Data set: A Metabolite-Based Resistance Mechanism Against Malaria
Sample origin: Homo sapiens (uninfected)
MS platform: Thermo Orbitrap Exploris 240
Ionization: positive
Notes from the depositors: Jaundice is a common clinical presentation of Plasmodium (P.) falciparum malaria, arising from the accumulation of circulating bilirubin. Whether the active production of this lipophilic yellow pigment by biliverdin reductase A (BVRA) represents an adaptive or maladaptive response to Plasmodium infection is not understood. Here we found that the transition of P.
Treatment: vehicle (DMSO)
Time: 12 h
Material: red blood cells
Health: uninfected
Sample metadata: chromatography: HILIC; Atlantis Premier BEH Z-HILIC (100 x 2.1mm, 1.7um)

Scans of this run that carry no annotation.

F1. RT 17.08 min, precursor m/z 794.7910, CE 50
178.9526 401
120.0809 629
110.0714 999
84.0806 779

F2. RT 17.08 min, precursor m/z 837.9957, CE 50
599.4510 310
129.1032 477
120.0805 334
110.0709 999

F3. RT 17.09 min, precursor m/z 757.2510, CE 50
708.3661 407
656.3687 498
655.3608 513
654.3604 999
637.3361 321
553.3051 402
538.2233 366
467.1892 427
449.2556 300

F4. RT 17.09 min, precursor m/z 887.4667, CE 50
651.2795 999
568.8741 875
485.1295 838

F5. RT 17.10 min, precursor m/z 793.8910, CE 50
318.6147 763
114.4762 652
110.0710 999
89.6121 654

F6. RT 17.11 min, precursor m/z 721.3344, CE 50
721.3408 999
592.3307 504

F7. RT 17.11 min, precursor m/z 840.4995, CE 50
829.4507 260
813.4145 291
792.4147 315
773.6880 332
767.4421 707
761.4009 263
749.4330 329
656.3716 485
655.3591 380
654.3583 999
578.3181 268
553.3074 397
538.2205 261
524.2498 334

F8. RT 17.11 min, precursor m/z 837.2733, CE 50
180.0297 166
129.1019 325
120.0813 275
110.0713 999

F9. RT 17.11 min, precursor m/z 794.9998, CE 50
762.7949 999

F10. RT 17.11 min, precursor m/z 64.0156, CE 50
57.2073 992
52.1516 927
49.1037 999

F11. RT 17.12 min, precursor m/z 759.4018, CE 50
654.3599 999
620.8491 710
551.2976 625
440.1637 581

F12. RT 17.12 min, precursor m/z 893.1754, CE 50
767.4370 679
655.3552 513
654.3630 999
637.3309 513
631.8325 405
625.3312 560
607.3414 463
554.2618 343
497.2162 403
413.9053 441

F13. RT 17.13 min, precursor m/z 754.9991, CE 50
228.4269 999
100.9403 507
86.2702 517

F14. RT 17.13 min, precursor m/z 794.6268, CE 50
440.9293 413
203.9382 439
120.0816 562
110.0715 999
84.0810 701

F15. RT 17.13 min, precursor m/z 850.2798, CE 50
553.3041 999
512.2927 810
495.6157 905

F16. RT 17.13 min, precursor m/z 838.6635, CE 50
136.0762 236
129.1023 409
120.0810 413
110.0710 999

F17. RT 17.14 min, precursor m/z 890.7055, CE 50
866.5084 405
820.4831 307
813.4221 269
772.9301 286
772.4257 414
768.4427 415
767.4407 999
749.4404 288
655.3625 305
654.3579 898
637.3340 301
553.3109 450
524.2487 268
467.1897 338

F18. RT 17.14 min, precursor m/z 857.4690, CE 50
836.4072 999
559.3192 956

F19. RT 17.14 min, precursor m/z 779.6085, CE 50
498.7878 899
423.0158 999

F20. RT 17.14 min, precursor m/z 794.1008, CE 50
114.4734 592
110.0714 999
84.0806 892

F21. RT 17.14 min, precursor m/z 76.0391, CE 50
76.0395 999
47.9614 313
42.2356 268
41.8924 371
40.4684 245

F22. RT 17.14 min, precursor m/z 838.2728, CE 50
810.6320 242
431.8154 247
268.7608 283
110.0714 999

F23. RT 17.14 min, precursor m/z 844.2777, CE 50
775.4391 575
767.4459 999
654.3538 641
637.3391 519
557.0471 471
553.3094 727
524.2462 460
494.0327 412
415.1715 448

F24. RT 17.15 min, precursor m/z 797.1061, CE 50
768.4426 423
767.4407 898
749.4412 311
693.3796 310
656.3671 272
655.3632 402
654.3610 999
637.3234 315
621.3492 297
607.3559 266
553.3082 384
538.2227 277
524.2454 290
445.2088 279

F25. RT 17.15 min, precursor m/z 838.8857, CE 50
241.0239 176
136.0760 162
129.1030 332
120.0811 489
110.0710 999

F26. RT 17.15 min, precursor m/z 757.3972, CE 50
723.4238 334
654.3598 999
415.9816 317

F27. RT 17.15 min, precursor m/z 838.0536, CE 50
369.1529 404
324.6854 455
129.0271 354
120.0808 799
116.9120 393
110.0710 999

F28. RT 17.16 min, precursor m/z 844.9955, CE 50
838.0506 999
815.8594 552
524.2585 491

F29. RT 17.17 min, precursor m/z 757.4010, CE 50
749.4482 439
708.3456 479
693.8866 478
654.3593 999
554.2921 289
466.2790 389

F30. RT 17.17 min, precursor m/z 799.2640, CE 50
768.4473 570
767.4468 973
654.3557 999
553.3118 414

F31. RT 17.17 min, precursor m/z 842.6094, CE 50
835.4515 673
798.4081 706
767.4429 999
538.2210 548
524.2444 688
434.0444 531
428.2365 690

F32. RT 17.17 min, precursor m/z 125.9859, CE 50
108.0449 999
63.0047 326
60.0452 383

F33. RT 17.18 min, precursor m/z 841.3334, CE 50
820.4821 259
813.4207 261
772.9207 323
772.4268 340
768.4502 436
767.4386 826
749.4341 286
656.3633 270
655.3624 369
654.3569 999
554.2946 221
553.3078 436
538.2254 250
467.1883 339

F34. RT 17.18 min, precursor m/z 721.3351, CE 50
637.3262 999

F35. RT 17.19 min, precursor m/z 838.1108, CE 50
191.6794 317
135.7555 325
129.1026 415
110.0713 999
109.4458 341
94.2152 368

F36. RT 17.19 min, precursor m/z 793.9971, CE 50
453.4858 488
321.8829 559
110.0713 999
84.0808 642

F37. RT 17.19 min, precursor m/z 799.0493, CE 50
767.4510 804
656.3731 888
603.5717 799
553.3090 828
467.1863 999

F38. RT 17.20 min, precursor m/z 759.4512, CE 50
654.3578 999

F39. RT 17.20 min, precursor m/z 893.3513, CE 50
767.4395 999
737.4055 351
654.3604 944
554.2958 290
553.3106 426
524.2524 380
466.2708 360
402.3929 297

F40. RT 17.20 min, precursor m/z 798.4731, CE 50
542.7210 999

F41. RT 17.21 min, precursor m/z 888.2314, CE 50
129.1022 396
120.0811 520
110.0710 999
93.0447 166

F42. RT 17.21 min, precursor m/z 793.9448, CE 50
446.1922 721
317.4310 559
210.4452 552
110.0715 847
107.7722 614
100.3385 647
84.0809 999

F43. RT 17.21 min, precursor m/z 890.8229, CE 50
866.5070 378
820.4818 422
795.4213 313
772.4272 378
768.4441 453
767.4401 950
750.4314 340
693.3848 297
656.3706 296
655.3629 345
654.3561 999
637.3315 311
554.2915 309
553.3085 549

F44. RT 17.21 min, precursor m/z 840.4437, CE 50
768.4343 370
767.4461 999
759.8991 405
720.3997 290
654.3654 359
637.3145 395
553.3066 234
445.2189 247
442.7336 228

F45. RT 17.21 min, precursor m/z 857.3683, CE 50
854.5028 999

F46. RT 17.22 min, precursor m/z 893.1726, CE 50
893.1836 479
888.1187 506
866.5156 547
768.4377 396
767.4506 926
696.3604 459
673.3589 506
654.3616 999
594.3256 393
553.3127 531
538.2276 495
479.2646 392
467.1888 531

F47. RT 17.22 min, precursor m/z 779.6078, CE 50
508.6923 999

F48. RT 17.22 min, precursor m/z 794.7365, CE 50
711.1544 754
506.9236 858
326.8095 713
278.9536 818
110.0705 999

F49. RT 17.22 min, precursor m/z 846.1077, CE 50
820.5006 999
666.6923 945
630.1943 963
497.2222 979

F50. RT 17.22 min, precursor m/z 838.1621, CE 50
580.4567 640
246.1525 573
166.0803 634
129.1020 999
110.0713 912

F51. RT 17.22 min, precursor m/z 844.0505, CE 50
841.7798 567
820.4849 757
768.4429 598
767.4424 999
654.3533 950
553.3104 702

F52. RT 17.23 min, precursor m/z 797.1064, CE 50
772.4265 285
768.4407 524
767.4349 864
693.3920 283
656.3652 271
655.3622 381
654.3554 999
637.3306 305
636.8444 289
621.3477 306
553.3093 471
538.2233 316
527.7961 264
467.1897 398

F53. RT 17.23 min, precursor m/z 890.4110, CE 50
866.5096 394
820.4868 371
795.3920 269
791.4122 254
772.4290 301
768.4415 454
767.4379 965
726.3881 264
655.3596 354
654.3603 999
637.3323 391
553.3115 500
467.1887 325
400.1653 349

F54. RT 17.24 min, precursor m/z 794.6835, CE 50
4091.9263 935
3351.0427 999
2497.6204 923
1043.7500 883

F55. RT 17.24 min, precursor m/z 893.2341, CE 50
891.4221 592
817.4048 461
767.4361 688
759.9266 438
733.3743 488
655.3558 484
654.3606 999
538.2234 400
534.3561 382
481.2180 408

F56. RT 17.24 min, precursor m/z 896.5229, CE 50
470.1926 999

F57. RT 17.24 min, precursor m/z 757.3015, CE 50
749.4329 496
727.3931 334
694.4310 300
656.3606 338
654.3633 999
637.3311 579
554.2938 423
553.3085 426
529.2907 407
524.2418 321
467.1921 344
407.2092 342

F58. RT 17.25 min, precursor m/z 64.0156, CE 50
60.0889 999
57.8562 990

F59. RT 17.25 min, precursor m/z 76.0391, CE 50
76.0393 999
68.8625 437
62.9728 474
56.7831 635
50.7425 460
45.5148 477

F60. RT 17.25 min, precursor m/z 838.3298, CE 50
483.2509 305
401.7334 310
338.8414 362
328.7600 323
129.1017 417
120.0808 487
110.0714 999
89.0345 293

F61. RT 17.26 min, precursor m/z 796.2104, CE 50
1618.8146 954
1255.8643 991
1028.4144 999

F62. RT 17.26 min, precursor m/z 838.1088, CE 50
617.9496 546
509.3120 540
372.8323 547
129.1023 707
110.0714 999

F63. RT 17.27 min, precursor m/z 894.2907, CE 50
795.4322 483
767.4370 999
749.4734 429
654.3594 713
511.7486 385

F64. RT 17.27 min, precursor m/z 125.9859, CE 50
108.0441 999
95.2645 442
89.6395 399
84.9597 534
75.3624 386
44.7632 367

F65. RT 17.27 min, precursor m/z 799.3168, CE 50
775.4248 359
767.4496 743
742.6465 303
654.3575 999
553.3102 280
527.6017 290

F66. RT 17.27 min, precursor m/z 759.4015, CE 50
733.0894 999
696.3315 938
466.3860 938

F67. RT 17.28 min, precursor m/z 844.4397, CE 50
767.4285 999
654.3593 907
636.8409 643

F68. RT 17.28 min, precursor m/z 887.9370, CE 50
223.8799 217
129.1024 589
120.0806 416
110.0714 999

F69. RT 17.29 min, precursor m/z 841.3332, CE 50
820.4892 289
772.4243 410
768.4448 437
767.4413 992
749.4435 322
655.3589 450
654.3580 999
637.3328 309
554.2925 249
553.3096 418
538.2264 305
524.2501 249
467.1881 393
466.2800 258

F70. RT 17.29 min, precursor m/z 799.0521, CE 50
767.4442 712
654.3562 999
553.3068 961

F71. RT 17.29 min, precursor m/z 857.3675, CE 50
790.4769 999
789.9899 779
767.4666 633
455.6251 777

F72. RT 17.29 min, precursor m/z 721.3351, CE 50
711.7949 999

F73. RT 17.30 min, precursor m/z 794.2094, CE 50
510.8078 972
175.6158 927
171.8959 999
110.0715 946
107.1830 805
102.7265 853
95.3382 958
94.5546 862

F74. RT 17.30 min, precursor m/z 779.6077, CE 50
644.3141 999

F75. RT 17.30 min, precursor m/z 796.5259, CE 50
772.4222 519
768.4451 367
767.4423 999
693.3685 392
656.3639 500
654.3577 592
645.8689 378
582.2785 300
553.3140 497
538.2257 401
450.9422 277

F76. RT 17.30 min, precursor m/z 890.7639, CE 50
866.5038 446
820.4877 365
813.4251 285
772.9272 291
772.4210 463
768.4407 372
767.4424 854
749.4417 291
655.3610 316
654.3572 999
554.2922 301
553.3091 505
524.2485 290
467.1901 288

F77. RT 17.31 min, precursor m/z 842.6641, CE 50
767.4452 711
654.3595 999
616.1240 704

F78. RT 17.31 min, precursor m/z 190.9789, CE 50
186.9619 276
165.3335 304
139.6662 299
105.9632 999
78.8434 322
58.3497 319

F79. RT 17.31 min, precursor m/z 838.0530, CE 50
835.6611 367
665.2285 349
120.0803 459
110.0714 999

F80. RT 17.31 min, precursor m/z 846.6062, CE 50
830.2018 883
821.2042 988
813.1379 903
705.5482 901
646.0778 945
620.8415 999
604.8679 900
578.2099 832
568.5382 832

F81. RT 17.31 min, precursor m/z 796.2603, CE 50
5057.3818 999
796.8105 930

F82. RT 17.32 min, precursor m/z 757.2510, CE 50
693.3779 381
656.3674 460
655.3646 651
654.3574 999
637.3223 360
595.3450 383
554.2812 369
553.3076 326
467.1898 585
456.3646 377

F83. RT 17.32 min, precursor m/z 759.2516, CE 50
729.2983 872
726.3908 794
724.3795 999
674.0711 915
654.3574 930
577.0650 875
576.2787 865
535.2972 995
495.6762 827
483.4522 768
471.1601 779
459.8969 927
416.1592 898

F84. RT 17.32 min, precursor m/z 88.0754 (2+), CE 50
162.7681 85
118.6191 99
88.0756 999
70.0650 497
58.3265 98
58.1805 93
43.0179 173

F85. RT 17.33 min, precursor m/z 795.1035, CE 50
436.3094 902
216.0437 999
177.2978 855
110.9015 785

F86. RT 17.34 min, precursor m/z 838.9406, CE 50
129.1026 517
120.0812 648
110.0962 250
110.0710 999

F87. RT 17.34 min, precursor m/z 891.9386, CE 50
883.3293 717
843.6133 999
768.4410 983
767.4462 847
449.3949 678

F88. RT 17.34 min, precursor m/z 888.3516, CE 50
228.4151 257
129.1024 382
120.0807 185
110.0709 999

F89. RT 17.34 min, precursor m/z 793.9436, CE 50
614.0751 862
607.0249 999
583.5491 689
578.9042 867
545.5966 745
482.5239 696
474.2472 725
458.7651 722
453.4019 731
431.1962 700
410.5748 760
407.0149 801
400.3824 867

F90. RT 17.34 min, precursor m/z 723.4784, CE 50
4465.1069 909
4160.3022 999
1469.6616 742
1299.5554 763

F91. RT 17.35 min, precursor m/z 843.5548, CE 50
828.4495 485
772.9286 544
767.4547 638
730.4064 465
654.3585 999
451.6199 385
